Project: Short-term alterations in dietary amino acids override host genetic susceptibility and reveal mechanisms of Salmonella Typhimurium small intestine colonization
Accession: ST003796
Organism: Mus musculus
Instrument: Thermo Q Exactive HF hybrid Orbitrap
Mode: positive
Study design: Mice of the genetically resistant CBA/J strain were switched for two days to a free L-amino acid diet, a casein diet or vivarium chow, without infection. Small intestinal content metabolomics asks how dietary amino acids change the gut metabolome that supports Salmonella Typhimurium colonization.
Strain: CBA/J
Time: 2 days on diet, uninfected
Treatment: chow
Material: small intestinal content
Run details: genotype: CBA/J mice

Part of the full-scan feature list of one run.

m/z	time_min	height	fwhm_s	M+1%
491.2249	9.05	7.0e5	5	27
295.1136	9.05	4.8e5	16	-
336.1400	9.06	5.6e5	5	-
308.1339	9.06	5.5e5	6	-
458.2356	9.06	4.9e5	8	-
364.1349	9.06	4.0e5	6	-
430.2296	9.06	3.7e5	6	-
398.2034	9.07	1.4e6	5	17
333.1404	9.07	6.8e5	10	20
232.1657	9.07	3.6e5	6	-
500.9245	9.07	1.4e6	5	73
358.1720	9.07	4.5e5	5	20
310.1132	9.07	4.4e5	15	-
192.0696	9.08	6.7e5	5	18
261.1194	9.08	3.2e6	4	10
188.1157	9.08	1.5e6	5	17
370.1721	9.08	5.6e5	7	-
360.0698	9.08	4.0e5	6	-
334.1244	9.09	5.0e5	5	-
244.1293	9.10	1.7e6	4	10
695.2351	9.10	1.3e6	4	24
220.0929	9.10	1.2e6	4	8
440.2252	9.10	8.0e5	6	-
501.5932	9.10	5.1e5	5	-
404.1775	9.10	3.7e5	4	20
459.2924	9.10	3.0e6	4	21
525.2668	9.10	8.3e5	4	-
261.1445	9.10	5.0e5	4	12
321.1292	9.10	4.9e5	19	18
330.1182	9.10	4.1e5	4	17
175.1191	9.10	2.7e6	1	-
428.1763	9.11	3.6e5	9	25
241.0488	9.11	5.2e5	4	-
147.1128	9.11	4.8e5	5	-
325.1128	9.12	1.7e6	5	-
739.2613	9.12	4.3e5	4	40
343.1234	9.13	8.3e5	5	-
505.1763	9.13	5.8e5	5	29
189.1710	9.13	9.7e5	6	-
127.0390	9.13	3.9e5	6	-
554.3114	9.13	9.0e5	5	66
988.4765	9.13	4.1e5	5	48
418.2659	9.14	2.2e6	4	20
439.1421	9.15	2.2e6	7	-
157.0739	9.15	4.6e5	4	-
372.2127	9.15	3.6e5	5	-
176.1161	9.15	1.4e6	2	-
572.2297	9.15	4.4e5	4	30
679.2879	9.17	4.3e5	3	29
158.0925	9.17	9.9e5	2	-
290.2073	9.17	7.3e5	6	18
163.0601	9.17	4.9e5	4	-
598.7988	9.17	4.7e5	4	69
440.1455	9.17	4.4e5	6	25
345.1404	9.17	4.1e5	9	22
292.1138	9.17	2.2e6	6	12
265.2387	9.17	1.2e6	8	-
118.0862	9.17	6.8e5	4	-
257.1971	9.17	4.1e5	8	-
255.1074	9.18	2.2e6	5	11
591.2720	9.18	1.3e6	5	26
70.0651	9.18	3.6e5	2	-
176.1161	9.18	2.4e6	3	-
111.0552	9.18	3.7e5	7	-
130.0977	9.19	1.7e6	2	-
110.0712	9.19	3.0e6	3	-
174.5335	9.19	4.0e5	6	-
175.7075	9.19	3.9e5	6	-
349.2305	9.20	1.9e6	4	12
320.1088	9.20	1.7e6	11	-
70.0651	9.20	4.0e5	2	-
74.0964	9.20	3.5e6	1	-
130.0976	9.20	2.1e6	2	7
116.0706	9.20	1.1e6	7	-
158.0925	9.20	1.1e6	3	-
260.1718	9.20	7.8e5	6	-
118.0862	9.20	7.1e5	2	-
197.1010	9.20	3.6e5	6	-
677.6753	9.20	6.8e5	5	-
176.1161	9.21	2.2e6	2	10
319.1248	9.22	6.6e5	6	-
677.3410	9.22	6.0e5	5	28
678.0095	9.22	5.1e5	4	-
1015.5079	9.22	4.9e5	5	108
175.1248	9.22	4.5e5	6	-
74.0964	9.24	3.5e6	11	-
433.2041	9.24	1.2e6	5	-
333.1404	9.25	6.7e5	6	-
447.7501	9.25	6.7e5	5	50
558.2519	9.26	5.4e5	6	-
503.2936	9.26	3.8e5	5	25
311.1600	9.27	5.0e5	5	17
175.1154	9.27	4.2e5	2	-
220.0929	9.27	6.0e5	5	-
618.3206	9.27	5.6e5	5	28
421.1565	9.28	4.0e5	6	21
228.0979	9.28	5.8e5	7	14
276.1190	9.28	5.5e5	5	12
674.2628	9.28	3.6e5	5	37
333.2132	9.29	6.9e5	5	16
568.2839	9.30	1.5e6	5	24
360.2241	9.30	4.2e5	5	-
786.8785	9.31	7.0e5	5	84
358.1972	9.31	6.1e5	6	-
733.3627	9.31	1.4e6	5	-
248.0878	9.31	6.3e5	5	11
329.1932	9.32	1.0e6	6	15
247.1038	9.32	7.3e5	5	10
310.1146	9.32	7.7e5	5	16
323.1285	9.33	1.0e6	6	14
734.3662	9.33	5.0e5	5	27
303.1663	9.34	7.0e5	7	-
273.1194	9.34	5.9e5	5	-
301.1508	9.35	3.1e6	4	13
827.9904	9.35	8.7e5	6	95
500.2464	9.35	4.7e5	7	22
669.3316	9.35	4.1e5	5	28
623.3148	9.35	9.0e5	6	-
360.1500	9.35	8.1e5	6	16
234.1813	9.37	1.3e6	7	12
565.7667	9.37	4.9e5	5	-
828.9933	9.37	4.1e5	5	-
297.1445	9.38	7.5e5	6	-
667.3299	9.39	4.4e5	4	55
652.2853	9.39	3.5e5	4	-
317.1933	9.39	5.0e5	6	-
237.0540	9.39	3.7e5	5	-
249.0718	9.40	1.9e6	6	9
129.1023	9.40	1.2e6	3	9
651.2819	9.41	1.2e6	5	-
174.1351	9.41	1.2e6	2	-
349.1354	9.41	1.3e6	7	13
317.0108	9.41	4.4e5	5	-
148.1099	9.41	3.8e5	5	-
495.2409	9.42	4.4e5	4	16
496.2250	9.42	4.6e5	4	20
378.1143	9.43	9.6e5	8	-
392.1298	9.43	5.3e5	6	-
174.1351	9.43	1.2e6	3	8
156.0769	9.44	3.2e6	7	-
643.3590	9.44	5.4e5	6	67
350.1194	9.45	2.1e6	6	16
398.1783	9.45	4.3e5	6	-
646.2977	9.45	3.7e5	7	34
771.3995	9.45	7.9e5	6	-
375.2238	9.45	3.7e5	7	21
322.1245	9.46	6.6e5	6	-
408.2088	9.46	6.5e5	3	16
281.0802	9.46	4.2e5	7	-
389.2142	9.47	4.6e5	7	-
403.1935	9.48	1.4e6	5	18
301.1870	9.48	8.7e5	6	14
285.1193	9.48	3.1e6	6	12
289.1506	9.48	1.1e6	7	13
625.8585	9.49	6.0e5	6	28
133.0972	9.49	1.2e6	6	6
116.0706	9.50	1.0e6	8	-
465.2093	9.50	1.5e6	8	26
521.2719	9.50	4.7e5	6	-
521.2387	9.50	4.6e5	6	-
626.3603	9.50	4.1e5	5	41
374.2147	9.50	4.0e5	6	-
461.2718	9.51	4.4e5	5	-
766.2721	9.51	4.2e5	4	-
365.1054	9.51	3.8e5	4	-
299.1350	9.51	1.5e6	5	14
163.0601	9.51	1.0e6	1	-
97.0286	9.51	6.8e5	1	-
222.0802	9.52	5.2e5	5	-
203.0663	9.52	4.2e5	5	-
203.1027	9.53	3.2e6	5	10
557.2930	9.53	1.3e6	6	57
317.1933	9.53	5.1e5	6	17
579.7439	9.53	3.6e5	5	48
163.0601	9.53	3.0e6	1	-
725.2457	9.53	1.8e6	4	27
145.0496	9.53	1.8e6	3	-
362.1668	9.53	3.6e5	6	-
391.1458	9.54	9.9e5	7	-
222.6558	9.54	4.7e5	4	-
247.1594	9.54	7.9e5	5	-
387.1621	9.54	4.0e5	5	-
333.1404	9.55	1.2e6	5	18
472.2445	9.55	8.7e5	6	54
487.1659	9.55	1.5e6	5	-
475.2877	9.55	4.3e5	4	22
97.0286	9.56	3.2e6	6	-
109.0284	9.56	6.3e5	5	-
359.2036	9.56	5.4e5	6	-
385.2193	9.56	1.2e6	6	18
307.1023	9.56	7.0e5	5	-
838.8920	9.56	4.4e5	4	-
97.0286	9.57	3.1e6	2	5
145.0496	9.57	2.2e6	2	7
356.1563	9.57	1.8e6	5	19
193.1135	9.57	1.5e6	5	-
130.5486	9.57	1.1e6	6	-
289.0917	9.57	6.7e5	5	-
130.5502	9.57	5.4e5	6	-
275.1237	9.57	5.4e5	5	-
